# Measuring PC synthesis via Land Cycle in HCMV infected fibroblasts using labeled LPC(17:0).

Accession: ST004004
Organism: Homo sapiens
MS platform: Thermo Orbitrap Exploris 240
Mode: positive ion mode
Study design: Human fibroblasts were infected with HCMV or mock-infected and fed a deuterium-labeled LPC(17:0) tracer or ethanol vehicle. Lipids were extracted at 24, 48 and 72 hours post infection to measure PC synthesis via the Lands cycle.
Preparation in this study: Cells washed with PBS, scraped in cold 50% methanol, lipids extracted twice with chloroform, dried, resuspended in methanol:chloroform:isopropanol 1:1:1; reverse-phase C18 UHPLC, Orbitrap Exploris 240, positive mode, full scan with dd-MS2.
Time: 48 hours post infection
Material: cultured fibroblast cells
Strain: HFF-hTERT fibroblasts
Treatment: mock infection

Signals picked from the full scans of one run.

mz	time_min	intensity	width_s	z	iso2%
358.3679	21.80	1.3e5	42	-	-
440.3581	21.80	1.2e5	87	-	-
704.5151	21.80	1.2e5	12	1	-
585.4839	21.80	1.2e5	4	-	-
718.5304	21.80	1.2e5	7	-	-
602.4475	21.80	1.2e5	7	1	-
646.4734	21.80	1.1e5	9	1	-
435.3216	21.80	1.0e5	10	-	-
665.4601	21.80	1.0e5	3	-	-
895.7567	21.80	9.8e4	6	-	-
849.7729	21.80	9.6e4	3	-	-
935.8818	21.80	9.6e4	5	-	-
748.5411	21.80	9.6e4	6	-	-
209.2012	21.80	9.6e4	27	-	-
641.5459	21.80	9.5e4	4	-	-
881.7562	21.80	9.4e4	4	1	-
907.7719	21.80	9.2e4	6	-	-
879.7404	21.80	9.2e4	7	1	-
446.2901	21.80	8.9e4	9	1	-
445.2697	21.80	8.8e4	7	-	-
660.5925	21.80	8.2e4	3	-	-
962.9097	21.80	8.1e4	6	1	-
681.4835	21.80	8.1e4	4	-	-
933.8660	21.80	7.9e4	6	-	-
762.5568	21.80	7.8e4	5	-	-
535.1526	21.80	7.1e4	30	-	-
741.6795	21.80	7.0e4	5	-	-
690.4995	21.80	7.0e4	9	-	-
930.8473	21.80	7.0e4	7	-	-
942.8474	21.80	6.5e4	10	-	-
904.7432	21.80	6.5e4	19	-	-
946.8785	21.80	6.4e4	41	1	-
678.4782	21.80	6.4e4	3	-	-
908.8630	21.80	6.2e4	5	-	-
396.3473	21.80	6.2e4	6	-	-
722.5266	21.80	6.1e4	16	-	-
505.3273	21.80	6.0e4	7	-	-
944.8628	21.80	5.9e4	31	1	-
988.9230	21.80	5.8e4	136	1	-
796.7384	21.80	5.3e4	5	-	-
557.4523	21.80	5.3e4	4	-	-
590.4260	21.80	4.8e4	9	-	-
511.2803	21.80	4.8e4	9	-	-
752.3997	21.80	4.7e4	45	-	-
570.4577	21.80	4.7e4	12	-	-
918.8472	21.80	4.6e4	6	1	-
526.4312	21.80	4.6e4	27	-	-
520.3328	21.81	1.3e5	5	-	-
507.3655	21.81	9.9e4	207	1	-
906.7590	21.81	6.9e4	6	-	-
476.3065	21.81	5.7e4	4	-	-
552.3743	21.81	5.1e4	15	-	-
512.3370	21.81	4.9e4	30	-	-
564.3591	21.82	1.5e5	5	-	-
310.0085	21.82	8.9e4	14	-	-
543.3403	21.82	6.6e4	6	2	-
639.3977	21.82	6.2e4	5	2	-
876.5302	21.82	5.3e4	6	-	-
295.9565	21.84	1.6e5	14	-	-
608.3852	21.84	1.1e5	5	-	-
920.5562	21.84	6.3e4	3	-	-
491.3090	21.84	6.3e4	4	-	-
379.0137	21.84	5.9e4	12	-	-
964.5828	21.84	5.5e4	5	-	-
445.2333	21.85	2.2e5	7	1	-
652.4113	21.85	9.6e4	5	-	-
565.3533	21.85	7.8e4	6	2	-
608.4369	21.85	5.9e4	16	-	-
587.8681	21.86	6.0e4	6	-	-
513.3222	21.86	5.5e4	6	-	-
696.4374	21.86	5.5e4	7	-	-
661.4106	21.86	4.6e4	5	-	-
505.1988	21.88	8.8e4	20	-	-
609.3795	21.88	8.1e4	8	2	-
663.4960	21.88	6.9e4	12	1	-
487.1883	21.88	5.9e4	19	1	-
740.4635	21.88	4.8e4	6	-	-
379.1307	21.89	1.9e5	19	-	-
579.4022	21.89	1.8e5	18	1	-
397.1412	21.89	1.1e5	39	1	-
635.4648	21.89	1.1e5	14	-	-
497.3818	21.89	1.1e5	11	1	-
415.1518	21.89	9.9e4	126	1	-
457.1987	21.89	6.0e4	49	-	-
557.3485	21.89	4.5e4	7	-	-
439.1882	21.91	1.0e5	13	-	-
488.8724	21.91	4.9e4	12	-	-
653.4057	21.91	4.7e4	9	-	-
607.4336	21.92	1.6e5	16	-	-
551.3709	21.92	1.1e5	18	-	-
760.8218	21.92	5.5e4	11	-	-
719.8536	21.92	4.9e4	11	-	-
511.3973	21.92	4.7e4	12	-	-
770.8505	21.93	1.4e5	8	1	-
425.1362	21.93	6.5e4	15	-	-
906.8246	21.93	5.7e4	7	-	-
631.3927	21.93	5.4e4	8	2	-
556.8597	21.93	5.1e4	12	-	-
278.2453	21.95	2.1e5	505	-	-
566.8888	21.95	1.8e5	11	-	-
